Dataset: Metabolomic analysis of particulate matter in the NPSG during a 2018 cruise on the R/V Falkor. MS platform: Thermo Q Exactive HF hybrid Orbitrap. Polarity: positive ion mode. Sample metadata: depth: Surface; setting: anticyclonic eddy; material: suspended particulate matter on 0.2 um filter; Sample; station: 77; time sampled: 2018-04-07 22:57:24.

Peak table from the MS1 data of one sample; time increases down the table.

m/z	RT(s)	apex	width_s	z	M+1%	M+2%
182.024	1118	1.4e5	199	-	-	-
167.013	1118	9.8e4	151	-	-	-
239.985	1118	9.7e4	159	-	-	-
328.978	1118	4.4e4	202	-	-	-
140.997	1120	7.7e4	181	-	-	-
141.006	1124	6.8e4	59	-	-	-
173.117	1124	4.1e4	61	-	-	-
237.987	1125	2.2e5	208	-	-	-
173.993	1125	1.0e5	226	-	-	-
128.019	1125	7.2e4	122	-	-	-
150.121	1129	4.4e4	39	-	-	-
119.036	1129	5.1e4	91	-	-	-
116.989	1129	4.1e4	28	-	-	-
101.026	1130	3.5e5	329	-	-	-
95.050	1130	9.1e4	28	-	-	-
132.966	1130	8.7e4	96	-	-	-
101.985	1130	7.7e4	251	-	-	-
303.959	1130	5.3e4	35	-	-	-
236.953	1131	1.1e5	57	-	-	-
125.986	1131	5.6e4	163	-	-	-
110.009	1135	5.4e4	265	-	-	-
237.954	1138	4.6e4	44	-	-	-
99.041	1139	4.6e4	93	-	-	-
116.002	1140	2.5e5	239	-	-	-
117.091	1140	1.2e5	598	-	-	-
328.904	1142	3.9e4	12	-	-	-
130.933	1143	5.9e4	139	-	-	-
238.951	1144	4.3e4	56	-	-	-
83.039	1146	4.0e4	9	-	-	-
221.023	1147	1.2e5	82	-	-	-
302.925	1147	9.5e4	15	-	-	-
143.040	1147	4.3e4	87	-	-	-
303.926	1147	4.2e4	11	-	-	-
154.948	1148	1.1e5	41	-	-	-
120.033	1148	5.3e4	262	-	-	-
368.897	1149	7.3e4	13	-	-	-
179.997	1151	9.5e4	49	-	-	-
165.064	1151	4.0e4	8	-	-	-
223.987	1151	1.2e5	61	-	-	-
220.990	1153	7.5e4	21	-	-	-
